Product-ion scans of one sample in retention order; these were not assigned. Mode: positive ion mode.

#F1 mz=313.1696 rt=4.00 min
131.0611:13
145.0419:10
159.0592:100
160.0630:10
185.0767:30
197.0785:8
211.0949:16
252.1364:16
267.1612:8
313.1687:32

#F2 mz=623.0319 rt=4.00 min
313.1700:23
331.9455:11
393.9648:20
413.9704:12
455.9820:16
475.9894:19
477.9854:32
540.0045:91
558.0153:30
623.0316:100

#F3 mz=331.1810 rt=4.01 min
145.0421:13
159.0596:17
161.0751:9
171.0599:17
188.0643:9
203.0891:100
204.0918:11
215.0902:16
229.1071:9
331.1811:20

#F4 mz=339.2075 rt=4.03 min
107.0578:35
121.0757:63
145.0780:39
147.0949:88
159.0965:38
163.0914:39
173.1122:46
229.1791:79
257.1766:100
275.1887:38

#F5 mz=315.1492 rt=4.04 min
157.0433:10
159.0591:6
171.0604:10
187.0564:100
188.0600:13
199.0574:14
213.0743:23
227.1263:4
269.1406:5
315.1482:5

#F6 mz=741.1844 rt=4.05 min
119.0236:4
147.0214:100
148.0248:10
165.0334:6
287.0437:26
288.0475:4

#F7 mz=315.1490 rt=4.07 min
145.0420:5
149.0734:8
157.0436:9
159.0590:5
171.0604:8
187.0564:100
188.0601:12
199.0577:16
213.0739:25
315.1490:6

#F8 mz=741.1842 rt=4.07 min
119.0233:5
147.0213:100
148.0249:12
165.0332:5
287.0429:26
288.0463:5

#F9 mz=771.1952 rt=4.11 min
119.0223:4
145.0050:16
147.0217:65
148.0244:7
177.0346:100
178.0391:10
287.0429:28
288.0457:5
317.0561:13
403.2080:3

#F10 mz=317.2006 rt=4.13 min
133.0767:14
147.0578:100
148.0617:13
149.0726:19
163.0902:15
187.0562:18
299.0428:14
300.0514:66
301.0559:13
315.0754:20

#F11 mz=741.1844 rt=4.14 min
147.0217:100
203.1622:16
207.1569:13
287.0435:40
389.1881:20
423.3563:48
424.3604:14
441.3675:91
442.3730:32
459.3783:23

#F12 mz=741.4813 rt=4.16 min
147.0212:20
189.1456:19
203.1620:22
207.1569:23
405.3438:17
423.3561:57
424.3595:17
441.3684:100
442.3707:39
459.3783:30

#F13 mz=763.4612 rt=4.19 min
184.0573:3
345.1570:3
367.2358:3
373.1901:14
375.2054:3
389.1810:4
409.1684:3
416.2334:9
761.4459:3
763.4633:100

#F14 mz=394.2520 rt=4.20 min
107.0583:49
121.0752:94
147.0942:60
149.1099:88
161.1108:70
175.1281:67
191.1247:69
255.1944:56
273.2085:72
348.2459:100

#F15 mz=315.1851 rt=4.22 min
107.0569:15
145.0789:17
147.0575:50
147.0947:15
149.0731:32
161.0749:77
197.1134:14
213.1098:19
269.1766:22
315.1856:100

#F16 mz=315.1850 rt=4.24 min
121.0748:14
145.0790:16
147.0572:37
147.0945:20
149.0734:26
159.0956:17
161.0752:64
213.1111:15
269.1768:14
315.1850:100

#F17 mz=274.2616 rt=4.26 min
88.0463:9
105.0427:3
106.0590:7
147.0579:4
212.2205:4
227.1249:4
230.2340:3
256.2499:24
257.2546:5
274.2612:100

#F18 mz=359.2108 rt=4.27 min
131.0579:6
142.0564:5
259.1164:4
323.1874:48
324.1928:8
341.2010:24
342.2025:5
357.1613:6
357.1968:43
359.2103:100

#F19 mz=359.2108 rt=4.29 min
155.0651:5
159.0944:7
175.1272:7
253.1801:5
323.1867:44
324.1929:6
339.1847:5
341.1998:24
357.1962:99
359.2095:100

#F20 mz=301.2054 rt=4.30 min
133.0773:15
155.0638:13
169.0802:13
197.1144:100
198.1178:13
199.1284:10
210.1258:10
211.1305:15
253.1809:79
254.1845:13

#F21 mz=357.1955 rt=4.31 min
133.0768:4
155.0627:7
159.0955:4
197.1140:5
211.1302:8
253.1806:22
254.1853:5
299.1920:3
355.1820:2
357.1956:100

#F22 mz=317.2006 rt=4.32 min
121.0751:12
123.0915:11
147.0572:12
149.0736:100
175.0918:12
189.1086:12
197.1136:13
253.1803:15
271.1924:25
317.2003:27

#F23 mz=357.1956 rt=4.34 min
133.0769:4
149.0741:3
155.0638:8
159.0956:8
169.0810:3
197.1157:6
211.1314:10
253.1812:28
254.1847:6
357.1955:100

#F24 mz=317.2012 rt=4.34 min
121.0754:9
131.0609:11
147.0578:9
149.0735:100
150.0774:11
163.0899:8
189.1089:9
201.1454:9
253.1811:9
271.1925:13

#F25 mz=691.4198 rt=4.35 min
355.1794:3
357.1956:100
358.1994:27
359.2050:5
375.2065:11
376.2115:3

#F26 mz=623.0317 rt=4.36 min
331.9439:11
393.9637:17
413.9700:12
415.9657:11
455.9835:17
475.9917:20
477.9865:33
540.0044:83
558.0153:28
623.0313:100

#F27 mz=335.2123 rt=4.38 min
121.0754:100
145.0780:45
147.0940:42
149.0739:30
159.0960:44
171.0966:31
173.1110:31
243.1962:62
253.1807:37
271.1931:61

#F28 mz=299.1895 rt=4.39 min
130.0533:4
131.0609:10
145.0782:100
146.0817:11
147.0937:5
169.0808:7
197.1144:9
211.1313:3
284.1654:8
299.1895:33

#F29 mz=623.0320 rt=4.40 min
331.9444:9
393.9642:19
413.9711:13
415.9662:10
455.9830:19
475.9896:21
477.9854:35
540.0043:92
558.0148:28
623.0325:100

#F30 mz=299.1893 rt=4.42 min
131.0614:18
145.0783:100
146.0817:10
147.0934:8
169.0803:8
171.0962:7
183.0984:5
197.1142:10
284.1657:7
299.1892:24

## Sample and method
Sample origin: Trachymyrmex septentrionalis and its fungal garden
Acquired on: impact HD
Extract: dichloromethane:methanol 2:1
Material: fungus garden
Latitude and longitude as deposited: 39.78 N, 74.63 W
Data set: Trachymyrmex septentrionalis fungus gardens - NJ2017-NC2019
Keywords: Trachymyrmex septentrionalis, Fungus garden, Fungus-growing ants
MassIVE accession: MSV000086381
